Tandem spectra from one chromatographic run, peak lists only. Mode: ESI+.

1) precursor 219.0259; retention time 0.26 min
85.0224=8;87.0408=8;87.0622=10;90.1128=8;104.0541=12;104.0691=70;105.0737=10;116.0685=26;160.0950=9;172.0927=18;176.0322=8;200.0206=16;203.0172=9;219.0292=100

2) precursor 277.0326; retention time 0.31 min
116.0695=15;125.0012=19;153.0089=17;177.0157=17;179.9991=15;210.0153=15;212.0555=14;221.0142=25;234.9575=16;247.0505=16;260.0779=18;266.9962=20;275.1000=25;277.0318=100

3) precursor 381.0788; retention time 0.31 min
116.0715=14;118.0867=6;130.0467=9;150.0543=8;160.0734=7;168.0317=7;175.0261=9;175.0673=7;184.9877=6;193.0312=8;221.1237=8;287.0514=9;379.1107=7;381.0816=100

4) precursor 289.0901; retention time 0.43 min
97.0268=8;127.0388=32;155.0786=9;169.0522=10;174.9849=10;203.0588=12;205.0236=10;229.0931=10;234.0397=10;237.0227=13;242.0561=16;274.0904=8;284.8784=9;289.0881=100

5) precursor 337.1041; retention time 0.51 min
104.0495=76;174.9326=71;175.0253=71;202.0177=60;208.9296=95;215.0282=67;237.0310=67;243.8366=88;260.0147=60;276.9075=71;284.8804=60;300.0184=79;314.0744=74;335.1115=100

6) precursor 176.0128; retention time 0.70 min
88.9506=16;108.9244=19;130.9844=18;150.0140=35;151.0061=14;156.9616=19;157.0857=19;158.0042=100;158.9643=15;159.8429=14;160.0747=31;161.0401=18;172.9709=24;176.0154=65

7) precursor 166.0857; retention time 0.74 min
84.9597=54;102.9697=5;120.0617=19;120.0798=100;120.9782=17;121.0772=10;125.9859=11;130.9641=6;134.9789=5;143.9936=22;149.0587=5;154.0955=7;162.0080=24;166.0822=54

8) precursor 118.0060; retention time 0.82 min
106.4952=32;115.5086=100;116.5001=26

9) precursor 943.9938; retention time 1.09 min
317.0744=5;419.1647=10;522.7081=4;545.9699=9;588.7798=6;655.9298=8;747.6463=9;756.0125=8;808.6191=8;826.5742=6;828.5994=8;843.0555=9;922.0135=7;943.9893=100

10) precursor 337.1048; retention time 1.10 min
121.0369=9;126.0626=10;161.9854=9;218.9533=11;234.9970=15;240.8743=10;255.0521=12;270.9470=9;284.8607=11;291.8888=25;296.8792=9;314.3706=13;328.9290=12;337.1086=100

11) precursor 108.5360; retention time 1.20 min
86.0076=9;96.0074=17;97.0307=11;97.5180=20;98.5111=100;98.5779=10;99.8212=6

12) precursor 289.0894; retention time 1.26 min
98.9718=17;114.9696=9;182.9924=11;187.0314=9;207.0304=11;211.9588=9;217.0515=10;229.0394=11;243.0496=15;243.1008=23;249.0304=9;285.0127=15;287.1093=69;289.0880=100

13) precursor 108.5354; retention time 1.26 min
78.0006=58;87.0046=100;96.0011=29;96.0075=39;96.1212=24;99.0142=55

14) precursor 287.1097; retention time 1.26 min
97.0267=7;127.0449=9;199.0116=7;202.0872=8;213.0566=7;214.0352=7;227.9552=8;229.0834=25;243.0502=11;262.0272=7;266.2770=9;275.0593=9;285.1622=7;287.1120=100

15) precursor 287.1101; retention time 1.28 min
86.0963=12;101.0233=8;140.0551=9;160.0674=11;161.0276=10;173.1306=12;201.0118=9;213.1559=9;215.9643=9;234.9518=9;243.0438=15;275.0624=13;278.9184=9;287.1116=100

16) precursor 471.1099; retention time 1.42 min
129.0577=5;145.0286=6;146.0602=6;151.0589=5;170.9760=5;188.0690=9;205.0934=5;211.0718=11;339.0641=7;354.0748=6;408.1914=5;469.0932=5;469.2237=5;471.1113=100

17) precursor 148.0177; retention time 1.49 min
78.9961=30;91.0543=25;117.0336=19;119.0471=87;120.0515=43;120.9876=27;130.0096=85;130.0893=37;130.9660=37;132.0024=54;137.0670=70;144.9520=25;148.0156=100

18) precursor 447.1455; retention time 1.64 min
109.0671=8;145.1003=7;168.0695=7;177.0559=39;191.0254=7;191.1391=6;204.0925=8;215.0251=7;224.9889=7;265.1577=9;288.0491=10;295.0367=8;309.0338=7;447.1444=100

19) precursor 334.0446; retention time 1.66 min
77.0372=3;101.0229=3;105.0322=100;106.0363=5;123.0491=4;149.0560=6;158.9933=3;177.0082=4;197.0107=3;297.0614=26;298.0605=3;309.0130=3

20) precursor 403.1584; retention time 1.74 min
105.0372=7;117.0338=6;127.0360=7;177.0551=40;178.0551=6;201.1140=6;202.0684=6;241.1451=8;242.9727=7;259.1110=14;267.0296=6;333.0782=7;401.1413=7;403.1578=100

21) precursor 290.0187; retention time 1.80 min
121.0201=16;132.9774=15;150.9897=15;158.9928=34;177.0028=14;206.9754=17;219.0203=15;220.0735=15;224.9957=17;229.0879=17;248.9880=14;267.0020=47;277.0737=15;285.0122=100

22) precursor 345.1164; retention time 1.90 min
93.0700=11;119.0517=10;159.0921=10;222.1122=11;231.0440=17;238.0855=10;243.0746=11;271.0450=10;284.9806=13;325.0654=10;325.1090=16;326.9609=11;343.0970=20;345.1185=100

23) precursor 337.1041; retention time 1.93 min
134.0614=5;136.0786=5;168.0566=5;177.0544=10;199.0257=5;225.8981=5;276.0399=5;294.9182=8;317.1126=5;317.1465=5;322.0973=6;327.1075=5;330.3638=5;337.1036=100

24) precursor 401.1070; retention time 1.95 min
113.0623=6;117.0371=5;123.0793=4;145.0275=15;146.0301=6;177.0545=100;178.0587=8;193.1265=4;207.0675=4;207.1385=6;219.0128=4;258.9387=4;399.1163=4;401.1029=60

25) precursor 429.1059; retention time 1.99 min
207.0571=9;253.1103=24;271.1214=86;272.1297=7;279.0901=10;297.1015=39;298.1060=8;315.1109=100;316.1164=8;333.1193=14;343.1026=9;357.1165=6;401.1085=7;429.1055=9

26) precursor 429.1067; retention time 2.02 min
103.0787=11;137.0582=12;177.0466=12;219.1019=10;271.1172=59;279.0888=11;297.1034=45;315.1138=100;343.1006=13;344.1104=12;354.7860=11;389.1452=13;418.4481=10;427.1935=15

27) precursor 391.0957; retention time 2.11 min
97.0135=15;109.0266=27;141.0934=15;145.0481=36;147.0633=35;195.0078=16;209.0683=18;234.0531=20;273.0762=29;281.0116=15;318.0793=21;319.0792=23;389.1438=18;391.0984=100

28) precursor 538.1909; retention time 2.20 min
152.0698=28;170.0845=12;207.0650=37;247.1349=21;253.7972=9;273.1256=9;332.1409=9;333.0037=15;409.0229=10;498.4915=13;509.9979=9;535.1700=20;536.2418=22;538.1835=100

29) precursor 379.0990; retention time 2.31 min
91.0556=3;123.0394=2;205.1925=2;226.0904=2;244.1061=2;245.1152=4;257.0766=2;274.0642=3;309.0844=2;313.1375=3;335.1117=12;337.8665=3;369.0883=2;379.0991=100

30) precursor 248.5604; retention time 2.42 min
98.9718=12;121.0617=30;142.9990=24;151.0409=100;158.9935=20;165.0510=12;169.0541=15;177.0084=35;184.9668=25;203.0257=20;207.0712=13;221.0384=32;236.0991=14;237.0540=59

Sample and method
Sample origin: Citrus sinensis
Acquired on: maXis 4G
Preparation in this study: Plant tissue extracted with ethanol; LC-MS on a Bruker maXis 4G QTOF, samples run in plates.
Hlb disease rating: 3
Genotype: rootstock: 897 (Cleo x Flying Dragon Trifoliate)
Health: Non-Survivor
Strain: Ruby Red
Material: Leaf
Dataset: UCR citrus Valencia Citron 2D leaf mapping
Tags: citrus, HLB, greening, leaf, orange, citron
